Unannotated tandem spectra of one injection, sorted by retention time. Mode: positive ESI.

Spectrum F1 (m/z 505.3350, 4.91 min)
123.039|42; 140.066|51; 150.100|52; 216.068|35; 255.145|35; 277.139|37; 282.061|46; 307.102|39; 328.851|53; 332.877|38; 360.851|42; 364.934|42; 369.859|48; 385.024|35; 410.973|51; 432.074|43; 444.524|42; 459.123|38; 468.308|42; 489.277|49; 503.243|41; 505.341|100

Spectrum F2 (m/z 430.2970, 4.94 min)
103.058|47; 103.073|44; 119.088|43; 158.017|48; 158.080|100; 179.103|64; 199.111|54; 241.052|49; 244.177|51; 250.177|49; 252.871|49; 263.966|46; 278.150|63; 293.222|52; 303.135|56; 310.881|53; 318.901|54; 322.073|56; 333.404|53; 337.308|50; 341.076|60; 350.950|54

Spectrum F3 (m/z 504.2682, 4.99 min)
206.773|89; 231.098|65; 251.076|91; 251.101|72; 287.930|72; 288.863|67; 293.131|72; 309.093|65; 334.851|72; 371.231|68; 381.373|68; 382.369|82; 389.909|65; 398.127|72; 399.192|74; 407.337|93; 443.282|67; 444.830|100; 470.537|65; 474.539|88; 487.242|81; 501.534|86

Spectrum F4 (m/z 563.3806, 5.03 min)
171.146|28; 254.024|24; 277.152|26; 309.191|31; 359.128|35; 370.801|30; 370.889|23; 377.895|33; 391.298|24; 395.154|23; 399.152|29; 406.819|28; 438.797|24; 470.792|35; 480.764|26; 490.827|28; 498.765|29; 504.259|25; 505.256|26; 520.203|27; 526.245|30; 563.377|100

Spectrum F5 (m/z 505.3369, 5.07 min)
77.941|8; 117.085|7; 166.913|6; 214.033|8; 236.172|7; 264.192|6; 282.067|10; 318.095|7; 318.382|8; 321.879|8; 366.849|7; 375.885|8; 376.801|9; 384.103|7; 405.111|8; 426.950|7; 430.296|8; 486.247|8; 486.323|7; 489.281|7; 502.447|7; 505.336|100

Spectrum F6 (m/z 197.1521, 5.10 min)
105.076|26; 109.101|32; 115.943|33; 116.928|28; 120.947|23; 122.025|28; 122.946|29; 123.078|25; 124.989|29; 134.948|48; 138.951|100; 138.976|30; 140.958|50; 150.960|25; 153.019|36; 156.963|47; 157.962|44; 158.959|35; 160.991|19; 174.970|78; 195.119|25

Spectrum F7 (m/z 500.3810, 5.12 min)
117.090|84; 133.089|96; 149.097|82; 155.071|75; 165.085|78; 175.038|82; 177.100|84; 233.044|69; 236.169|85; 247.014|98; 269.061|80; 296.134|100; 297.170|91; 356.975|76; 359.865|84; 371.860|75; 389.344|69; 403.775|93; 423.827|96; 437.190|87; 489.308|71; 498.296|87

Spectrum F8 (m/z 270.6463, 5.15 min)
87.873|59; 136.126|58; 154.940|52; 157.070|60; 159.112|62; 177.127|57; 186.085|58; 191.144|89; 200.113|53; 202.902|59; 203.089|55; 206.112|54; 213.137|55; 222.140|62; 226.109|57; 231.142|100; 234.752|53; 244.133|83; 245.977|52; 250.944|51; 253.139|91; 261.134|52

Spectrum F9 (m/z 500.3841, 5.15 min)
115.889|72; 123.118|72; 151.153|100; 182.088|68; 250.184|81; 279.210|77; 297.019|70; 311.172|75; 312.898|68; 313.014|63; 321.176|56; 323.146|70; 337.253|72; 340.661|81; 348.701|91; 381.191|84; 388.229|81; 391.050|72; 391.334|67; 424.253|63; 470.279|58; 488.284|75

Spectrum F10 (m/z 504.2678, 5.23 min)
151.070|28; 204.139|24; 221.073|21; 226.090|29; 250.178|21; 274.059|23; 282.074|30; 282.134|25; 311.378|35; 314.876|25; 346.856|27; 354.092|24; 374.078|27; 408.809|27; 423.257|24; 428.910|23; 437.447|34; 446.830|27; 447.824|23; 486.250|31; 501.293|23; 504.267|100

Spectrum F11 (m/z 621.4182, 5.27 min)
109.076|38; 109.967|31; 160.030|24; 209.120|38; 220.960|26; 235.151|20; 300.134|21; 327.909|20; 375.707|23; 393.265|24; 436.848|26; 437.196|100; 454.876|21; 456.805|19; 510.279|26; 544.368|23; 546.241|24; 566.133|20; 592.852|19; 597.080|21; 602.237|26; 621.418|98

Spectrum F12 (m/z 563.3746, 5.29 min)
103.078|14; 104.103|12; 129.982|15; 141.055|13; 177.087|15; 184.078|11; 215.016|14; 250.168|11; 250.193|10; 260.128|13; 280.018|18; 312.116|16; 320.160|15; 336.858|11; 338.192|10; 347.145|10; 360.317|15; 363.172|11; 394.976|11; 430.862|11; 561.412|11; 563.375|100

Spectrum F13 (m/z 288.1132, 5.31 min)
109.044|33; 112.991|35; 133.063|44; 145.123|42; 151.040|39; 156.091|33; 167.902|37; 183.068|99; 185.101|35; 189.028|43; 195.099|34; 198.105|41; 198.935|35; 201.079|100; 219.091|54; 226.156|35; 227.925|38; 237.062|36; 237.092|48; 237.127|42; 265.141|33; 268.192|41

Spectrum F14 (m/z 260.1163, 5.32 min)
109.109|48; 113.035|51; 115.010|52; 119.081|47; 128.096|38; 130.996|52; 143.019|37; 154.987|36; 159.059|36; 177.076|45; 180.956|52; 183.067|38; 186.019|57; 186.979|44; 192.875|54; 201.074|100; 212.919|41; 216.928|35; 219.090|85; 220.097|32; 221.114|48; 252.955|33

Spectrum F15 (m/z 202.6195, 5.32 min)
107.087|29; 110.978|50; 128.000|40; 134.078|28; 139.004|20; 140.958|41; 142.018|44; 152.955|48; 153.935|46; 156.154|18; 159.082|35; 159.968|43; 170.962|22; 175.048|44; 176.156|8; 176.981|26; 183.069|100; 184.070|36; 184.967|50; 200.893|35; 201.076|47

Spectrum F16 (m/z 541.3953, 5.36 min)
150.965|38; 177.135|34; 189.042|34; 230.031|33; 317.174|35; 371.845|30; 378.863|38; 401.993|45; 402.324|28; 404.483|32; 406.872|36; 418.822|38; 428.272|41; 428.367|41; 437.195|100; 438.211|34; 439.198|30; 441.847|33; 464.457|31; 517.950|33; 521.221|35; 524.274|33

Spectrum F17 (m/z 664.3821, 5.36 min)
131.065|11; 277.275|13; 343.392|10; 380.356|8; 382.825|11; 390.763|12; 396.711|9; 429.962|8; 433.179|9; 437.194|100; 438.195|26; 439.203|12; 459.333|9; 477.976|8; 489.268|9; 500.947|8; 530.834|9; 545.926|9; 549.312|9; 553.341|8; 581.726|8; 630.716|9

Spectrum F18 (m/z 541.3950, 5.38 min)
117.089|100; 144.105|45; 173.145|43; 177.109|56; 182.078|39; 220.934|43; 296.125|48; 297.177|55; 309.115|40; 339.073|44; 339.971|51; 369.045|40; 369.688|42; 380.904|47; 399.889|51; 411.438|41; 429.464|50; 430.863|59; 437.191|58; 437.241|40; 456.735|57; 539.320|45

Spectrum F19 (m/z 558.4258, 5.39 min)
123.041|55; 175.133|53; 205.134|56; 220.928|55; 250.172|100; 258.139|65; 283.072|55; 319.859|79; 368.805|69; 378.275|60; 386.065|72; 391.280|59; 406.929|57; 409.213|53; 410.841|56; 416.054|60; 417.878|64; 426.828|67; 443.028|57; 492.749|61; 538.370|57; 556.826|57

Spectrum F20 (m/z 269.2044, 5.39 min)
98.987|53; 107.079|36; 108.087|34; 109.068|49; 121.060|23; 134.099|27; 137.105|38; 160.005|41; 160.099|37; 167.145|28; 174.901|29; 183.066|82; 183.071|38; 201.083|100; 202.115|36; 219.090|76; 220.101|36; 223.117|33; 230.929|36; 237.104|45; 247.125|23; 254.202|49

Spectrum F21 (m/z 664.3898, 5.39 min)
164.924|5; 179.064|7; 189.073|8; 243.021|7; 251.177|7; 289.182|5; 320.172|7; 343.821|8; 421.279|7; 437.193|100; 438.198|25; 439.205|9; 440.205|7; 452.758|6; 453.195|8; 459.248|7; 510.301|6; 534.980|12; 544.969|6; 570.876|7; 572.732|9; 591.416|8

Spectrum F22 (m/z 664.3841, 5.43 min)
135.052|5; 239.145|5; 266.094|5; 284.103|6; 299.679|7; 303.114|5; 379.180|7; 437.192|100; 438.194|26; 438.301|5; 439.191|5; 453.172|11; 455.225|6; 494.184|5; 513.212|6; 541.169|5; 542.874|7; 561.785|5; 562.833|6; 586.684|6; 587.124|6; 619.380|5

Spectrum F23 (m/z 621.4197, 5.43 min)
46.039|20; 195.110|19; 197.084|19; 210.086|15; 235.136|24; 258.196|21; 271.105|16; 341.046|16; 363.145|16; 388.865|16; 391.219|16; 393.174|15; 397.243|17; 400.194|17; 426.251|20; 437.195|69; 438.197|16; 451.432|17; 463.389|21; 475.997|16; 520.329|16; 621.412|100

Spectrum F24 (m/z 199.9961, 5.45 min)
103.052|25; 116.973|35; 119.959|38; 120.946|28; 122.950|28; 122.979|31; 131.081|34; 138.957|42; 139.998|28; 141.945|44; 154.905|27; 156.961|55; 156.986|35; 158.971|31; 159.007|32; 160.028|25; 168.961|39; 174.973|100; 175.971|22; 176.973|58; 181.031|33; 183.072|44

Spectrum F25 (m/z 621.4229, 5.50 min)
107.971|19; 135.050|20; 206.152|17; 235.167|19; 247.040|19; 253.133|21; 265.248|21; 267.047|18; 278.134|21; 310.084|18; 312.198|18; 337.904|19; 398.223|20; 404.023|17; 425.020|18; 426.770|18; 437.199|64; 438.202|18; 449.392|24; 478.028|19; 493.782|22; 621.416|100

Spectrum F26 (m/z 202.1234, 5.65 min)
112.936|52; 113.031|43; 119.018|52; 122.058|52; 125.968|62; 129.062|52; 133.004|67; 137.989|63; 140.958|100; 143.055|53; 144.030|46; 147.077|46; 147.959|68; 151.952|54; 158.966|79; 161.046|47; 161.112|55; 165.074|59; 175.965|46; 181.058|51; 194.885|48; 199.061|59

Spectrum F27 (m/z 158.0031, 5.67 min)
97.958|100; 103.048|26; 106.962|55; 116.935|47; 119.084|37; 120.930|46; 128.064|42; 138.973|43; 139.006|46; 145.090|39

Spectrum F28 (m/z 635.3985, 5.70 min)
213.106|25; 234.124|23; 265.125|35; 286.113|29; 287.205|30; 295.275|28; 313.064|24; 324.191|29; 351.185|26; 367.338|25; 381.183|23; 392.847|26; 423.307|31; 437.192|100; 456.832|32; 503.775|28; 530.385|37; 551.283|27; 574.254|24; 584.807|23; 632.382|23; 635.402|24

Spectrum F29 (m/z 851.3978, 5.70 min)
135.055|12; 233.145|12; 257.104|12; 273.108|14; 315.233|11; 382.755|19; 403.155|11; 413.807|14; 424.056|13; 437.195|100; 438.195|37; 438.935|11; 439.205|18; 453.177|12; 515.032|11; 557.840|10; 646.438|11; 672.700|18; 679.189|10; 680.440|13; 790.810|14; 827.787|13

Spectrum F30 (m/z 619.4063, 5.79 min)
114.126|26; 115.132|28; 185.133|37; 215.147|30; 219.095|27; 279.193|28; 329.129|33; 331.354|36; 350.860|27; 372.843|25; 381.684|33; 382.973|31; 413.341|26; 437.194|100; 438.195|38; 452.092|23; 478.128|24; 504.132|28; 554.816|25; 570.304|39; 574.657|39; 619.399|74

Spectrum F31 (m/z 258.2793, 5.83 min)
118.958|42; 124.038|50; 127.040|47; 133.090|100; 134.101|41; 135.080|36; 137.039|40; 139.055|37; 146.094|98; 149.031|35; 158.094|37; 178.993|41; 179.103|37; 184.118|40; 185.048|41; 189.896|45; 195.063|41; 203.051|35; 203.131|37; 216.937|35; 234.943|47; 236.925|37

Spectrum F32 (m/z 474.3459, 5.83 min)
103.058|40; 147.113|45; 162.124|43; 171.073|51; 232.085|57; 247.242|42; 259.211|42; 259.246|74; 267.095|45; 276.264|75; 290.838|42; 291.242|47; 294.277|100; 295.280|40; 296.918|40; 319.903|41; 322.164|42; 336.291|40; 337.917|42; 379.870|53; 424.822|50; 441.260|42

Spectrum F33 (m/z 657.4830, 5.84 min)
115.076|33; 118.093|43; 158.119|33; 175.131|45; 278.206|41; 300.876|32; 351.184|27; 393.201|37; 410.908|31; 413.955|27; 418.275|45; 437.189|100; 438.130|41; 439.195|71; 470.752|40; 473.473|36; 495.268|29; 520.892|28; 524.728|36; 533.698|35; 554.758|31; 578.718|31

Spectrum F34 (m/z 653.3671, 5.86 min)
117.094|8; 175.132|17; 183.059|7; 226.126|8; 249.115|11; 306.913|8; 436.678|10; 437.194|100; 437.343|10; 438.203|23; 439.188|14; 441.014|9; 442.779|8; 458.079|8; 461.878|9; 471.894|9; 482.878|8; 536.083|7; 558.022|11; 564.250|8; 570.946|8; 651.381|11

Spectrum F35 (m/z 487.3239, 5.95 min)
125.020|18; 125.138|18; 137.002|17; 141.038|17; 149.022|20; 156.945|19; 201.156|17; 214.252|22; 235.170|20; 286.311|18; 289.154|17; 291.161|18; 305.123|17; 324.903|19; 327.124|18; 350.934|18; 374.713|22; 380.829|20; 406.988|24; 414.839|19; 428.854|39; 487.324|100

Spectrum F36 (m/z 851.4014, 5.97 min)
191.072|9; 219.136|7; 229.090|6; 241.067|5; 250.184|7; 313.172|6; 343.196|8; 360.125|5; 389.202|8; 397.198|5; 436.241|6; 437.193|100; 438.197|50; 439.198|12; 454.164|5; 458.207|6; 525.085|5; 614.264|7; 614.999|5; 667.019|5; 684.682|5; 796.237|4

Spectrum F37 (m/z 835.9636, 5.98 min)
216.914|37; 293.097|39; 376.893|38; 399.916|47; 421.216|34; 423.240|46; 424.269|38; 424.296|37; 437.185|100; 454.174|40; 497.344|54; 634.194|37; 636.874|47; 638.462|49; 668.108|43; 686.835|38; 690.711|47; 691.626|34; 710.699|50; 753.934|34; 758.225|38; 832.230|34

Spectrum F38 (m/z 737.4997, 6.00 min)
175.027|19; 182.897|23; 197.117|25; 321.172|21; 323.223|17; 325.162|23; 361.277|19; 367.200|27; 437.196|99; 439.186|18; 439.218|36; 440.187|18; 442.034|22; 454.143|18; 507.955|19; 535.742|19; 559.772|22; 579.332|19; 623.737|18; 636.371|24; 675.366|21; 737.494|100

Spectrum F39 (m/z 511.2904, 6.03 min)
149.097|49; 155.012|41; 215.126|38; 223.083|40; 225.017|36; 228.915|36; 251.129|39; 258.279|45; 275.887|39; 276.115|44; 302.203|37; 312.246|39; 353.231|40; 358.856|37; 380.130|40; 388.350|50; 396.956|45; 420.824|47; 421.113|39; 492.318|37; 509.271|58; 511.291|100

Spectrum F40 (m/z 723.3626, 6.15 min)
104.108|32; 232.829|29; 246.155|26; 262.909|28; 310.172|29; 317.162|30; 319.221|26; 323.155|27; 348.222|37; 389.034|30; 437.186|52; 455.162|26; 459.234|25; 470.089|33; 548.757|29; 606.941|28; 610.128|28; 613.426|25; 720.368|26; 721.367|30; 721.843|27; 723.355|100

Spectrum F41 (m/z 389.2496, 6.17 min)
109.103|36; 122.102|29; 143.000|32; 144.942|31; 145.100|31; 149.019|31; 159.067|33; 165.044|36; 166.086|44; 172.070|31; 194.197|34; 207.008|31; 216.858|29; 223.048|34; 283.899|35; 301.132|31; 311.084|37; 327.139|37; 343.078|33; 348.887|33; 355.172|34; 389.252|100

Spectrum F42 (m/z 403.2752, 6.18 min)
93.071|36; 176.140|30; 239.121|66; 240.116|31; 240.141|40; 251.120|32; 253.136|42; 254.141|37; 255.145|32; 261.122|30; 278.150|47; 279.190|31; 292.156|33; 304.169|39; 305.176|31; 319.182|43; 327.892|38; 333.196|39; 334.205|35; 337.893|33; 372.229|58; 403.274|100

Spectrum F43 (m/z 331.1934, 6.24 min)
104.108|72; 107.065|100; 109.107|62; 117.066|72; 119.086|84; 144.966|51; 146.104|54; 150.977|79; 154.940|54; 156.966|71; 186.125|71; 193.161|68; 204.080|69; 206.899|76; 208.103|56; 220.036|60; 236.861|51; 239.093|49; 249.159|63; 276.165|62; 289.158|62; 329.129|51

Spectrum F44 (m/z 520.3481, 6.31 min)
104.108|35; 105.109|14; 130.053|13; 131.106|15; 138.910|12; 140.142|13; 179.108|12; 184.074|100; 207.045|12; 236.148|27; 252.118|13; 270.280|12; 274.188|14; 280.115|12; 293.138|12; 307.873|16; 311.270|15; 337.272|14; 358.326|12; 404.495|14; 445.250|13; 502.336|13

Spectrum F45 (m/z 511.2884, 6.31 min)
98.987|22; 125.058|28; 125.957|34; 135.013|28; 149.156|21; 174.094|20; 177.087|28; 209.074|21; 220.922|21; 242.278|25; 243.306|28; 246.214|36; 249.183|21; 277.095|25; 280.165|22; 305.225|24; 315.109|30; 343.189|23; 361.335|26; 414.313|23; 459.302|28; 511.289|100

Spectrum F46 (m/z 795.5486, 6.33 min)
119.086|16; 133.068|20; 195.105|15; 249.108|21; 339.174|19; 427.855|15; 437.198|20; 437.239|20; 466.905|19; 477.453|15; 529.761|16; 584.205|15; 634.841|18; 635.067|16; 639.845|16; 672.003|16; 676.131|20; 685.766|16; 705.673|15; 707.948|16; 722.474|15; 795.542|100

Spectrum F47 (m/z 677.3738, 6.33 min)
92.873|23; 121.099|25; 137.133|21; 225.149|20; 245.961|28; 262.113|23; 275.164|29; 313.282|20; 325.169|25; 345.212|19; 372.878|25; 397.408|24; 400.083|20; 409.224|20; 410.223|24; 414.268|22; 428.053|19; 438.180|21; 467.141|25; 523.071|21; 538.099|24; 677.370|100

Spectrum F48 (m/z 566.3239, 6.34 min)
104.106|69; 133.091|29; 135.062|22; 146.978|27; 167.145|24; 173.134|26; 176.991|27; 184.070|69; 221.088|23; 242.282|23; 289.160|46; 301.152|23; 304.842|23; 315.204|23; 361.274|23; 384.259|25; 408.737|25; 434.833|29; 505.227|24; 507.254|100; 541.220|23; 563.381|39

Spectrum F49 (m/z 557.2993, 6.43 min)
121.103|53; 136.118|61; 175.098|59; 176.082|53; 184.075|55; 189.088|70; 196.076|83; 203.145|59; 209.114|53; 219.203|60; 246.152|54; 261.118|57; 290.153|52; 301.135|54; 336.949|75; 347.186|100; 349.165|66; 375.175|53; 379.168|59; 414.851|60; 487.284|54; 554.322|64

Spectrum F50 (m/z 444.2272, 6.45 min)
113.069|52; 115.074|60; 121.060|47; 131.973|48; 133.084|45; 188.091|47; 197.136|59; 202.052|55; 230.925|45; 231.140|49; 236.143|100; 266.172|44; 273.160|51; 294.178|54; 301.155|51; 313.144|42; 325.061|54; 328.908|59; 397.368|44; 403.174|48; 405.203|56; 426.238|45

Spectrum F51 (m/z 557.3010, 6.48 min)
105.109|42; 109.098|31; 116.107|53; 123.120|35; 127.161|36; 170.106|32; 176.995|36; 197.079|38; 239.234|55; 249.130|35; 249.177|48; 250.174|37; 289.162|45; 290.167|34; 291.197|32; 293.167|38; 302.138|32; 313.271|100; 314.272|51; 341.049|33; 343.210|37; 369.242|32

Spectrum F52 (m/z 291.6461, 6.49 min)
104.105|7; 112.991|9; 131.003|7; 143.005|6; 147.077|6; 160.131|6; 161.100|7; 162.947|9; 162.963|7; 166.092|7; 181.021|8; 184.075|13; 191.034|7; 204.097|6; 221.135|7; 233.092|7; 249.183|100; 250.186|16; 251.196|6; 256.068|8; 270.146|7; 280.899|7

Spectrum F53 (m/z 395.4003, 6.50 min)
102.988|30; 107.081|55; 119.082|34; 140.143|100; 145.105|31; 161.132|31; 164.988|30; 195.105|32; 215.042|34; 232.917|34; 238.024|29; 248.180|34; 263.120|30; 263.162|30; 265.002|43; 271.177|29; 323.084|30; 329.141|32; 349.877|32; 355.217|29; 363.120|34; 393.207|30

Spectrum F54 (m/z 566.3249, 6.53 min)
104.108|51; 131.033|21; 132.104|20; 134.065|20; 184.074|31; 256.307|16; 270.107|20; 277.139|16; 277.978|26; 289.153|40; 290.158|21; 291.128|21; 301.140|100; 305.121|22; 347.228|16; 355.784|18; 381.087|19; 399.022|21; 477.354|16; 507.251|37; 563.374|42; 564.318|32

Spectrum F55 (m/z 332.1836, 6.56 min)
59.999|49; 105.073|43; 123.081|59; 125.094|42; 134.942|43; 140.144|48; 147.114|49; 148.110|100; 156.891|53; 167.109|55; 169.096|47; 177.029|76; 194.034|54; 216.100|62; 233.092|43; 248.017|48; 259.106|51; 264.092|42; 284.950|44; 312.181|56; 330.250|42; 330.331|78

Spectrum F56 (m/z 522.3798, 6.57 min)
104.112|21; 140.069|20; 151.087|21; 177.124|24; 184.073|28; 187.107|23; 237.116|19; 242.285|67; 265.265|22; 266.267|26; 271.115|25; 274.050|21; 293.132|19; 307.162|19; 312.191|26; 335.207|23; 335.246|19; 434.228|20; 447.315|20; 505.375|21; 520.336|21; 522.378|100

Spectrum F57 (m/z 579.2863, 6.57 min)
149.013|30; 158.967|33; 207.851|29; 230.988|30; 242.283|44; 243.291|29; 290.151|33; 293.077|29; 331.916|30; 341.087|30; 353.265|81; 359.148|46; 364.167|35; 405.805|29; 443.267|38; 462.662|29; 513.309|33; 548.357|33; 558.240|30; 576.294|38; 577.333|31; 577.391|100

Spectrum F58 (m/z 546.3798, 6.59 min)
104.128|9; 146.988|12; 184.073|22; 201.026|9; 205.096|10; 232.176|9; 242.281|9; 249.118|9; 280.892|9; 293.176|10; 298.179|9; 304.206|90; 306.206|21; 315.201|10; 363.305|11; 417.007|11; 436.271|10; 452.131|14; 461.280|9; 464.950|9; 510.430|9; 546.378|100

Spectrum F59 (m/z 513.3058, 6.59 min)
120.059|36; 173.081|45; 242.277|44; 243.281|39; 249.194|32; 252.080|36; 252.905|32; 263.245|39; 269.119|41; 322.040|32; 327.006|43; 349.158|33; 369.140|37; 380.993|39; 398.815|35; 403.179|41; 424.364|50; 430.420|42; 432.202|39; 433.336|42; 492.779|33; 513.305|100

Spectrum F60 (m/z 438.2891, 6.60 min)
97.068|45; 171.097|35; 187.112|42; 195.091|33; 200.192|32; 242.287|54; 248.130|44; 251.120|36; 253.102|36; 261.083|33; 268.170|38; 279.024|36; 281.186|35; 282.867|32; 357.110|37; 362.876|32; 374.236|39; 379.188|33; 404.291|37; 435.329|33; 436.354|44; 438.288|100

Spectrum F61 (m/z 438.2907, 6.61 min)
123.041|14; 144.095|14; 180.066|14; 182.091|18; 185.068|15; 211.088|16; 221.138|13; 238.097|13; 257.302|16; 264.121|14; 266.205|14; 268.108|15; 271.118|15; 281.016|14; 301.129|22; 325.048|16; 346.853|17; 351.226|15; 371.216|14; 433.208|14; 436.246|16; 438.286|100

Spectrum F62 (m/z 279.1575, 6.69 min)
105.027|26; 119.085|30; 134.941|22; 137.009|21; 140.958|26; 142.016|25; 143.033|24; 149.021|100; 150.030|26; 175.006|30; 181.897|20; 184.111|22; 192.956|26; 198.983|24; 199.927|22; 204.108|22; 209.103|24; 220.121|21; 224.015|20; 240.928|23; 250.839|22; 269.132|21

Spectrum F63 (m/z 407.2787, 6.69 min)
125.937|35; 133.063|46; 133.098|36; 164.929|37; 165.044|35; 213.867|41; 238.106|39; 248.886|39; 251.139|41; 268.141|48; 273.947|47; 285.353|45; 289.212|40; 296.155|68; 297.077|39; 318.212|38; 328.054|46; 329.888|41; 363.294|37; 389.144|41; 389.262|100; 407.273|38

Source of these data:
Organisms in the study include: Acropora, Porites
Instrument: maXis
Sample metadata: method: maXis qTOF positive mode; material: coral or algae tissue disc; transect sample: D; extract: 70% methanol; setting: Millennium island
Dataset: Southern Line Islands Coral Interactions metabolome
